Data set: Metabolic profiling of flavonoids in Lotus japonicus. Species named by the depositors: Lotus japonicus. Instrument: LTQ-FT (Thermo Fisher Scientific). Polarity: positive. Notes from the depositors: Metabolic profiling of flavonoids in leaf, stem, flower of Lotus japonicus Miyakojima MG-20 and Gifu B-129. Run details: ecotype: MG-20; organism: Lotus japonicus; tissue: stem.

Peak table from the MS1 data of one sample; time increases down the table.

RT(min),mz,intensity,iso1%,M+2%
34.94,571.2392,5.1e4,-,-
34.94,497.2018,3.8e4,26,-
34.94,457.2090,2.7e4,-,-
34.94,404.1171,2.5e4,-,-
34.96,492.2464,6.0e4,24,-
34.96,475.2198,5.2e4,24,-
34.97,556.2630,5.9e4,23,-
34.97,769.2588,4.5e4,34,-
34.97,809.2527,3.1e4,36,-
34.99,539.2362,8.0e4,23,-
34.99,804.2970,4.7e4,40,-
34.99,521.2255,3.5e4,26,-
35.01,561.2183,4.3e4,22,-
35.01,261.1319,2.8e4,-,-
35.01,611.2908,2.0e4,-,-
35.04,526.2210,4.9e4,25,-
35.04,297.0980,3.9e4,-,-
35.06,267.2370,4.2e4,-,-
35.06,665.2854,2.7e4,-,-
35.08,934.2868,3.9e4,46,-
35.08,1019.2740,2.1e4,48,-
35.11,835.2320,2.2e4,46,-
35.13,795.2389,7.6e4,35,-
35.13,830.2765,4.0e4,39,-
35.13,763.2101,3.1e4,31,-
35.17,376.0342,2.9e4,20,-
35.19,300.2029,2.2e4,-,-
35.20,1003.3365,6.6e4,46,14
35.22,695.1493,4.1e4,31,-
35.22,271.1853,2.1e4,-,-
35.24,350.1460,5.8e4,21,-
35.25,765.2281,1.2e5,35,9
35.25,800.2657,4.6e4,38,-
35.25,805.2209,2.6e4,42,-
35.28,252.2179,9.8e4,-,-
35.28,261.1319,3.2e4,-,-
35.30,565.1583,3.0e4,-,-
35.31,272.1924,7.3e4,-,-
35.31,934.2868,3.0e4,-,-
35.33,683.2961,6.9e4,37,-
35.33,482.1892,2.2e4,-,-
35.36,284.2079,4.2e4,-,-
35.38,321.1458,6.3e4,17,-
35.38,625.1799,2.7e4,-,-
35.38,305.1584,2.6e4,-,-
35.39,295.2685,7.6e4,9,-
35.41,252.2179,1.0e5,15,-
35.41,624.2895,2.3e4,-,-
35.41,271.1853,2.2e4,-,-
35.41,407.2770,2.0e4,-,-
35.44,599.2001,1.1e5,28,-
35.44,540.6151,2.4e4,-,-
35.47,829.3556,3.6e4,38,-
35.48,577.2309,4.1e4,33,-
35.48,665.2856,3.1e4,40,-
35.51,575.1790,2.2e4,-,-
35.51,321.1060,2.0e4,-,-
35.53,261.1319,3.4e4,-,-
35.53,373.1122,2.0e4,-,-
35.56,543.1866,8.6e4,27,-
35.56,380.5752,2.9e4,-,-
35.56,251.5973,2.0e4,-,-
35.58,510.1819,5.4e4,27,-
35.59,703.1523,1.3e5,30,-
35.59,340.5856,5.0e4,22,-
35.59,284.2080,4.6e4,-,-
35.59,340.5874,4.1e4,26,-
35.59,700.1437,2.3e4,53,-
35.59,526.2211,2.2e4,-,-
35.61,250.2104,5.9e4,-,-
35.61,605.1899,4.0e4,35,-
35.61,640.2272,3.2e4,34,-
35.61,743.0844,2.3e4,-,-
35.61,645.1828,2.2e4,-,-
35.61,340.5819,1.9e4,-,-
35.62,915.3578,3.6e4,45,-
35.62,675.1935,2.1e4,-,-
35.64,670.2380,3.2e4,30,-
35.64,595.1690,2.3e4,-,-
35.64,460.0603,2.2e4,-,-
35.65,374.1462,1.1e5,14,-
35.65,379.1016,5.3e4,21,-
35.65,635.2008,4.1e4,35,-
35.65,681.2807,2.7e4,-,-
35.67,406.1515,3.4e4,-,-
35.67,305.1584,2.6e4,-,-
35.68,585.2322,3.4e4,-,-
35.68,478.1554,2.6e4,-,-
35.68,577.1582,2.3e4,-,-
35.70,683.2960,3.7e4,-,-
35.70,696.4417,2.3e4,-,-
35.70,590.1875,2.2e4,-,-
35.79,1123.6873,1.3e5,66,29
35.79,578.1607,6.4e4,23,56
35.79,378.0313,2.7e4,-,-
35.79,519.1845,2.2e4,-,-
35.79,559.1728,2.0e4,-,-
35.81,252.2180,1.0e5,-,-
35.81,611.2370,4.5e4,31,-
35.81,619.1876,2.8e4,-,-
35.81,520.2779,2.5e4,-,-
35.81,1047.5281,2.5e4,84,-
35.81,582.1564,2.3e4,-,-
35.81,949.4345,2.0e4,-,-
35.81,439.1984,2.0e4,-,-
35.81,931.4242,1.9e4,-,-
35.81,760.3072,1.9e4,-,-
35.82,971.4169,9.4e4,51,14
35.82,966.4617,9.1e4,45,12
35.82,611.1934,3.1e4,-,-
35.82,494.1934,2.7e4,-,-
35.82,1011.3495,2.3e4,-,-
35.84,795.3234,1.0e5,45,8
35.84,817.3055,8.4e4,35,-
35.84,812.3504,7.5e4,35,-
35.84,250.2104,5.5e4,-,-
35.84,284.2079,4.3e4,-,-
35.84,376.0342,2.9e4,-,-
35.84,417.1383,2.0e4,-,-
35.84,857.2376,2.0e4,55,47
35.85,343.0916,6.0e4,16,-
35.85,300.2029,2.8e4,-,-
35.85,764.2809,2.4e4,41,-
35.87,371.1506,2.6e4,-,-
35.89,568.2420,6.3e4,34,-
35.89,338.1361,5.8e4,-,-
35.90,308.1175,1.0e5,-,-
35.90,573.1975,3.8e4,30,-
35.90,378.0313,2.7e4,-,-
35.95,295.2685,7.3e4,-,-
35.95,325.1442,3.2e4,-,-
35.95,436.1623,2.3e4,-,-
35.95,615.2430,2.1e4,-,-
35.95,300.2029,2.1e4,-,-
35.96,827.2654,1.0e5,45,13
35.96,272.1925,6.8e4,-,-
35.96,849.2476,2.1e4,46,-
35.98,252.2179,9.8e4,-,-
35.98,252.0876,4.2e4,-,-
35.98,330.0996,2.3e4,-,-
35.99,295.2685,7.0e4,-,-
35.99,857.2764,2.6e4,58,-
36.03,252.2179,9.7e4,-,-
36.03,252.0876,9.1e4,-,-
36.03,594.1849,2.6e4,-,-
36.04,711.1807,8.5e4,31,-
36.04,559.1475,2.6e4,-,-
36.04,741.1913,2.2e4,36,-
36.06,357.1195,2.6e4,-,-
36.07,765.2255,2.2e4,47,-
36.09,760.2701,3.5e4,41,-
36.09,607.1692,2.3e4,-,-
36.10,284.2079,3.8e4,-,-
36.10,271.1859,3.1e4,-,-
36.10,635.2370,2.3e4,-,-
36.12,267.2371,4.3e4,-,-
36.12,305.1583,2.1e4,-,-
36.13,624.1957,6.5e4,30,-
36.13,589.1584,5.6e4,30,-
36.13,672.2535,2.2e4,-,-
36.13,1127.3433,2.0e4,43,-
36.15,629.1512,3.4e4,35,-
36.15,637.2163,2.1e4,27,45
36.16,527.2724,4.1e4,32,-
36.16,544.2992,3.4e4,-,-
36.18,250.2104,5.1e4,-,-
36.20,1118.7318,2.8e4,68,-
36.20,609.2212,2.7e4,38,-
36.21,469.3559,1.2e5,-,-
36.23,252.2179,1.1e5,-,-
36.23,726.3009,2.2e4,-,-
36.24,267.2370,4.5e4,-,-
36.26,327.1088,9.6e4,-,-
36.27,250.2104,5.7e4,-,-
36.27,627.3258,2.7e4,-,-
36.27,494.1934,2.2e4,53,-
36.29,457.2091,6.6e4,22,-
36.29,537.1337,3.0e4,25,59
36.29,378.0312,2.7e4,-,-
36.30,252.2180,1.1e5,-,-
36.30,284.2080,4.2e4,-,-
36.30,949.4347,2.7e4,50,-
36.30,1047.5284,2.4e4,111,-
36.32,971.4170,1.1e5,47,14
36.32,376.0342,3.2e4,-,-
36.32,578.1609,2.9e4,24,45
36.32,788.3391,2.8e4,41,-
36.32,833.2266,2.0e4,-,-
36.32,935.3885,1.9e4,-,-
36.32,519.1842,1.9e4,-,-
36.33,793.2946,4.0e4,44,-
36.33,823.3057,3.3e4,35,-
36.33,529.1394,2.6e4,-,-
36.33,520.2781,2.4e4,-,-
36.35,761.2312,2.9e4,31,-
36.35,518.2162,2.2e4,-,-
36.37,756.2761,6.3e4,35,-
36.37,267.2371,4.7e4,-,-
36.37,589.1952,3.6e4,-,-
36.37,1019.2748,3.6e4,49,-
